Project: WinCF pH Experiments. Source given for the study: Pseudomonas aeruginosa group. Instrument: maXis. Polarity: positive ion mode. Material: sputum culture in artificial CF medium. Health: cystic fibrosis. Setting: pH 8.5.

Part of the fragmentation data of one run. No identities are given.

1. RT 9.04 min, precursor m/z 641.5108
BEGIN PEAKS
83.051[1863]
140.073[1580]
168.136[1486]
184.073[1675]
198.082[1510]
267.297[1650]
282.268[1462]
311.257[1510]
330.237[1650]
333.266[1486]
339.287[2146]
340.299[2524]
453.425[1627]
641.514[10000]
END PEAKS

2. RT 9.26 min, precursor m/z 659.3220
BEGIN PEAKS
89.060[748]
107.084[669]
108.044[669]
121.067[709]
165.116[699]
280.258[718]
301.146[1288]
315.310[669]
381.304[679]
520.509[869]
638.341[839]
639.359[659]
657.587[659]
659.324[10000]
END PEAKS

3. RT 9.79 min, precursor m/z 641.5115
BEGIN PEAKS
117.035[740]
118.082[1740]
264.268[812]
282.293[963]
285.184[642]
288.191[767]
338.284[651]
339.285[794]
340.291[1160]
359.258[678]
603.532[651]
606.556[678]
639.487[812]
641.513[10000]
END PEAKS

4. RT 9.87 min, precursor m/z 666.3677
BEGIN PEAKS
216.152[912]
223.051[743]
271.206[1027]
279.117[933]
280.121[1615]
335.178[1155]
433.153[973]
509.189[4304]
510.186[1892]
565.245[2074]
566.248[919]
567.263[709]
621.310[10000]
622.311[4641]
END PEAKS

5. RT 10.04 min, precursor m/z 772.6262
BEGIN PEAKS
184.072[10000]
252.268[942]
264.269[3330]
265.274[664]
282.276[704]
328.324[853]
494.573[691]
562.561[787]
574.559[1794]
575.559[937]
592.567[1711]
594.584[537]
754.618[686]
755.622[590]
END PEAKS

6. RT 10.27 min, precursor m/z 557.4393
BEGIN PEAKS
94.070[2142]
105.067[2208]
124.085[3767]
226.140[2273]
235.168[2273]
238.037[2111]
280.105[2208]
371.114[2661]
409.305[2240]
469.402[2111]
509.543[2273]
510.084[2111]
554.572[3506]
557.441[10000]
END PEAKS

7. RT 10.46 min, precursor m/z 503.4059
BEGIN PEAKS
86.095[5488]
124.084[10000]
132.104[6016]
135.109[6724]
175.146[5488]
185.129[5308]
201.163[5664]
256.269[6196]
282.091[6196]
309.205[5400]
420.309[5488]
501.367[7524]
501.426[8140]
503.411[5752]
END PEAKS

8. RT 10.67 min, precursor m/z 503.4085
BEGIN PEAKS
101.073[5303]
124.084[5566]
148.097[5825]
190.093[5132]
209.894[5303]
256.259[7563]
307.188[5825]
413.951[5132]
457.398[8867]
475.334[4871]
500.524[7305]
501.380[8350]
501.419[6172]
503.402[10000]
END PEAKS

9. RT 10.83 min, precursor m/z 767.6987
BEGIN PEAKS
117.090[527]
118.084[608]
174.142[545]
184.072[3406]
258.142[1234]
260.164[10000]
261.169[1046]
262.170[599]
343.185[563]
445.367[527]
509.550[599]
517.414[545]
765.354[563]
765.572[590]
END PEAKS

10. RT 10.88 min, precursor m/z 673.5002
BEGIN PEAKS
97.063[1820]
101.065[2365]
119.083[2881]
143.082[2092]
203.138[1902]
213.120[2283]
260.165[2798]
264.296[2010]
276.163[1766]
310.304[1793]
360.220[1820]
394.356[2228]
471.489[1820]
673.500[10000]
END PEAKS

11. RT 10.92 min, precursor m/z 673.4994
BEGIN PEAKS
119.082[1980]
136.079[1456]
214.114[1417]
315.296[1282]
325.271[1223]
335.217[1825]
360.334[1282]
375.188[1321]
389.762[1282]
535.438[2389]
617.510[1243]
653.455[1243]
671.494[1476]
673.497[10000]
END PEAKS

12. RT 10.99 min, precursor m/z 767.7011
BEGIN PEAKS
133.085[786]
164.006[1151]
184.073[2803]
185.077[718]
223.116[684]
245.227[854]
258.146[1913]
259.144[706]
260.164[10000]
261.173[1082]
267.248[740]
291.191[718]
341.306[684]
625.506[923]
END PEAKS

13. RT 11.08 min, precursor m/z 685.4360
BEGIN PEAKS
85.025[747]
89.055[793]
95.081[1003]
125.129[817]
198.124[723]
237.145[782]
260.156[1085]
276.133[805]
310.277[700]
334.306[735]
681.711[747]
683.423[1179]
683.522[1459]
685.433[10000]
END PEAKS

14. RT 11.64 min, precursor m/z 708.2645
BEGIN PEAKS
86.095[980]
108.077[842]
150.138[807]
230.142[773]
551.334[1199]
607.386[900]
651.193[934]
653.201[923]
667.234[10000]
667.346[1027]
668.240[3079]
669.236[4429]
670.233[2168]
685.249[1949]
END PEAKS

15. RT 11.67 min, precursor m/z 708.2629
BEGIN PEAKS
88.991[908]
125.122[908]
133.083[855]
181.097[1198]
184.075[2145]
205.105[947]
260.162[1000]
331.125[1053]
667.236[10000]
668.240[1750]
669.232[3999]
670.244[1514]
687.252[1171]
708.257[1671]
END PEAKS

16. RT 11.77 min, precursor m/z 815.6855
BEGIN PEAKS
153.055[1293]
184.071[10000]
196.094[1349]
248.240[1124]
252.268[1124]
264.269[2622]
265.275[1293]
267.286[1236]
282.282[1423]
495.234[1255]
604.602[1630]
616.604[3914]
617.610[1329]
634.616[1666]
END PEAKS

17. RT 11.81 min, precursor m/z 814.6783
BEGIN PEAKS
83.080[1704]
184.071[10000]
184.106[1780]
250.255[1730]
252.266[2306]
264.268[4937]
265.270[1654]
615.634[1680]
616.604[5767]
617.614[3132]
634.608[3459]
635.610[2908]
638.599[2056]
656.629[2356]
END PEAKS

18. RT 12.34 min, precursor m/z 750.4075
BEGIN PEAKS
125.129[1427]
172.121[768]
184.072[2305]
207.210[768]
424.263[889]
605.553[2294]
606.550[867]
615.496[1054]
709.381[10000]
710.377[2480]
711.385[3457]
712.384[2360]
747.524[1141]
748.592[1065]
END PEAKS

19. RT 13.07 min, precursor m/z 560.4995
BEGIN PEAKS
124.084[1284]
125.091[1411]
149.095[1305]
163.106[1305]
189.112[1348]
241.141[1473]
264.269[1305]
271.168[1305]
303.229[1368]
339.289[1432]
516.510[1853]
542.490[1494]
545.535[1327]
560.500[10000]
END PEAKS

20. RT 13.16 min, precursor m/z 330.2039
BEGIN PEAKS
83.062[1454]
124.084[10000]
125.069[1278]
125.091[1243]
148.086[8809]
165.111[6797]
166.098[1208]
176.104[1208]
189.113[2294]
207.125[3906]
230.141[2207]
231.124[1243]
231.144[2539]
268.112[1331]
END PEAKS

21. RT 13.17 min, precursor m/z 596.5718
BEGIN PEAKS
101.067[2515]
102.077[1486]
133.106[1821]
176.123[1584]
236.237[1821]
252.269[2278]
253.271[1802]
264.270[10000]
265.272[1960]
283.287[2456]
312.320[1664]
313.268[2377]
576.567[1565]
577.582[2158]
END PEAKS

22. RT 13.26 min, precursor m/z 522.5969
BEGIN PEAKS
82.060[327]
112.084[306]
183.125[316]
184.073[403]
252.265[464]
264.267[1169]
265.263[454]
270.317[924]
272.988[327]
282.280[311]
425.394[327]
466.255[311]
467.883[332]
522.597[10000]
END PEAKS

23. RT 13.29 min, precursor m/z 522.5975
BEGIN PEAKS
97.004[595]
120.078[534]
121.102[542]
140.092[630]
184.076[1058]
214.099[586]
232.973[525]
264.268[2825]
265.267[945]
272.305[691]
282.281[936]
431.851[648]
507.264[560]
522.597[10000]
END PEAKS

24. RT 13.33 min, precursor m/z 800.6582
BEGIN PEAKS
184.072[10000]
185.076[526]
204.090[831]
252.265[604]
264.268[2097]
463.272[533]
590.581[526]
602.595[1024]
603.593[753]
605.608[512]
620.593[732]
644.648[583]
660.599[611]
782.650[562]
END PEAKS
